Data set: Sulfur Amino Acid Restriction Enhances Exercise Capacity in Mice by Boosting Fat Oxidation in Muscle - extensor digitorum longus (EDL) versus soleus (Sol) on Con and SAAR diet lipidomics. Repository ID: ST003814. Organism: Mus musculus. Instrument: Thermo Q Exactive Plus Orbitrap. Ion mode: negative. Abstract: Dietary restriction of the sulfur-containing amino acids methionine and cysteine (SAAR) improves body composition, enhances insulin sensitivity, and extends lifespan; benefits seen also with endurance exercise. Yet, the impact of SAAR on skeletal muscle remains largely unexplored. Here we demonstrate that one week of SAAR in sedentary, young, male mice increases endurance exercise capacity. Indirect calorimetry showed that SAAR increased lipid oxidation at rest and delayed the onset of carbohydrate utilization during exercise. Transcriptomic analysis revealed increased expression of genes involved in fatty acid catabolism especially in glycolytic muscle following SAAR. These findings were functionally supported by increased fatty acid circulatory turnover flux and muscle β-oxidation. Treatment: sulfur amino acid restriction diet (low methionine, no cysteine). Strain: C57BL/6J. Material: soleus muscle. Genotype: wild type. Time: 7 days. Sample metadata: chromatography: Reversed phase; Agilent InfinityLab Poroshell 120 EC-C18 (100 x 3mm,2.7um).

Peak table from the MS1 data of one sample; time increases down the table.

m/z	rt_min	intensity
405.214	5.78	1.7e5
475.219	5.80	3.8e5
473.197	5.83	3.2e5
245.139	5.83	1.6e5
633.270	5.83	1.5e5
301.826	5.83	1.5e5
431.229	5.85	1.1e6
445.209	5.85	5.3e5
431.193	5.87	2.2e5
200.806	5.87	1.7e5
325.130	5.87	1.5e5
389.182	5.90	3.5e5
525.291	5.90	2.1e5
616.284	5.90	1.4e5
421.173	5.92	6.9e5
454.194	5.92	1.9e5
385.188	5.92	1.9e5
389.197	5.92	1.8e5
203.799	5.92	1.7e5
377.183	5.94	1.6e5
327.145	5.94	1.6e5
389.219	5.97	2.1e5
273.171	5.99	2.6e5
585.234	5.99	1.8e5
610.316	5.99	1.5e5
435.203	6.01	8.8e5
405.015	6.01	6.6e5
287.129	6.01	2.9e5
407.012	6.01	2.4e5
403.018	6.03	6.9e5
212.137	6.03	2.0e5
345.192	6.03	1.8e5
285.134	6.03	1.4e5
395.208	6.06	1.6e5
550.256	6.06	1.6e5
479.205	6.06	1.5e5
608.065	6.06	1.5e5
201.150	6.08	4.7e5
692.298	6.08	2.3e5
235.098	6.10	4.1e5
331.155	6.10	3.0e5
544.225	6.10	2.7e5
303.161	6.10	2.4e5
545.219	6.13	3.2e5
509.297	6.15	1.8e5
676.304	6.17	2.1e5
417.214	6.20	6.3e5
535.342	6.20	1.7e5
285.171	6.22	1.1e6
725.360	6.22	5.3e5
801.413	6.22	3.4e5
297.135	6.22	2.2e5
655.353	6.22	1.8e5
785.418	6.24	3.3e5
259.155	6.24	2.7e5
255.160	6.27	9.3e5
492.014	6.27	6.9e5
711.381	6.27	5.6e5
429.034	6.27	5.5e5
431.030	6.27	5.0e5
685.329	6.27	4.5e5
411.179	6.27	4.3e5
653.339	6.29	1.0e6
611.292	6.29	8.8e5
651.324	6.29	8.4e5
490.018	6.29	6.9e5
727.376	6.29	6.6e5
221.082	6.29	6.6e5
951.465	6.29	6.2e5
687.301	6.29	4.6e5
425.218	6.29	3.8e5
357.135	6.29	3.0e5
537.255	6.31	1.2e6
577.287	6.31	1.2e6
839.368	6.31	8.2e5
475.983	6.31	7.8e5
473.986	6.31	7.8e5
341.161	6.31	5.3e5
647.269	6.31	5.2e5
667.318	6.31	4.8e5
580.306	6.31	4.5e5
857.440	6.31	4.0e5
329.140	6.31	3.9e5
689.318	6.31	3.9e5
608.065	6.31	3.5e5
638.348	6.31	3.1e5
841.371	6.31	3.0e5
575.229	6.31	2.9e5
674.287	6.31	2.8e5
503.250	6.34	1.1e6
573.233	6.34	9.2e5
613.265	6.34	7.2e5
792.350	6.34	4.6e5
745.342	6.34	4.4e5
818.157	6.34	4.1e5
459.224	6.34	4.0e5
526.214	6.34	3.7e5
510.219	6.34	3.6e5
610.062	6.34	3.5e5
329.161	6.34	3.1e5
